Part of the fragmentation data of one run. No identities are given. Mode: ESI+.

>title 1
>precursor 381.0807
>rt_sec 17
116.064; 171
127.026; 103
130.044; 128
150.093; 53
174.038; 64
175.116; 60
176.073; 93
200.049; 132
365.028; 57
381.085; 1000

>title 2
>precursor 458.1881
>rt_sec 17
116.067; 1000
117.072; 108
118.085; 37
127.030; 45
144.106; 47
145.051; 43
157.967; 52
163.053; 43
167.082; 41
176.124; 50
231.020; 73
268.047; 37
273.086; 62
277.057; 54
351.099; 60
355.115; 62
362.104; 177
362.313; 43
370.089; 45
373.080; 78
399.092; 39
456.094; 34

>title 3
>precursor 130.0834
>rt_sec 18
84.038; 105
84.077; 205
85.081; 55
130.083; 1000

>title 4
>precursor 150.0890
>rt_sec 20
86.022; 9
91.050; 37
106.031; 17
116.964; 18
117.062; 16
119.042; 25
120.040; 18
121.058; 26
124.053; 18
131.054; 17
132.075; 18
135.066; 129
136.018; 20
136.069; 18
137.022; 23
144.098; 31
148.058; 14
150.089; 1000

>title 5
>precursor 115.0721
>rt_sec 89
97.061; 400
115.073; 1000

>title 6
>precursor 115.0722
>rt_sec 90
90.948; 70
97.061; 450
115.071; 1000

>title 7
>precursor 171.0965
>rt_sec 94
83.048; 66
106.038; 62
113.960; 184
125.975; 86
138.968; 90
143.069; 133
148.022; 86
150.010; 86
154.077; 141
159.004; 78
160.986; 82
171.097; 1000

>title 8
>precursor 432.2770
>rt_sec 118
89.056; 91
105.001; 41
133.081; 145
140.129; 38
171.072; 51
177.112; 116
185.118; 32
226.004; 65
230.073; 45
253.181; 68
257.054; 35
323.374; 51
328.213; 44
333.101; 44
340.045; 41
347.007; 38
348.115; 33
371.225; 77
372.225; 35
375.112; 41
382.146; 45
386.109; 35
399.090; 36
406.658; 35
411.112; 32
411.954; 32
415.091; 53
415.257; 1000
416.260; 127
417.262; 98

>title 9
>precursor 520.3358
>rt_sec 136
81.030; 92
130.995; 92
133.069; 104
170.980; 100
186.966; 96
208.082; 83
273.029; 67
287.145; 104
345.128; 58
362.081; 88
372.237; 75
373.041; 125
405.094; 92
438.220; 133
445.511; 54
458.139; 83
459.281; 79
464.892; 50
481.181; 50
503.310; 358
504.267; 71
504.310; 62
509.606; 125
517.224; 88
520.338; 1000

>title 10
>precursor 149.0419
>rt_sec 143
98.993; 579
130.017; 1000
149.040; 842

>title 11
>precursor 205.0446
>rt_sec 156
79.050; 82
105.066; 61
122.101; 75
137.095; 64
147.085; 75
153.978; 107
155.955; 68
158.995; 150
161.965; 89
163.017; 71
164.979; 71
171.046; 289
173.016; 68
173.984; 132
176.973; 71
177.012; 143
177.994; 118
178.049; 132
183.038; 93
184.973; 114
186.985; 82
187.037; 100
191.021; 154
193.056; 75
197.009; 89
200.971; 64
201.008; 96
202.984; 196
205.043; 1000

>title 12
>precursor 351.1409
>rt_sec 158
107.084; 37
123.023; 51
126.995; 119
155.106; 39
162.067; 50
168.973; 39
183.091; 30
189.149; 51
207.065; 34
214.975; 50
229.048; 58
229.080; 62
231.175; 32
232.100; 46
237.061; 42
241.110; 37
244.284; 30
247.129; 489
248.133; 145
255.015; 28
259.955; 28
265.140; 131
266.139; 78
279.159; 46
297.177; 55
311.124; 42
313.033; 46
318.132; 34
324.091; 35
331.035; 39
331.204; 35
337.197; 44
347.958; 34
349.165; 53
349.316; 30
351.142; 1000

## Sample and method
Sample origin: Citrus sinensis
Mass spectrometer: maXis 4G
Study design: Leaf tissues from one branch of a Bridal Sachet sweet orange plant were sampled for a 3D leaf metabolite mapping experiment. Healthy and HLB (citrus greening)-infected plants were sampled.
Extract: ethanol (100%)
Material: leaf
Dataset: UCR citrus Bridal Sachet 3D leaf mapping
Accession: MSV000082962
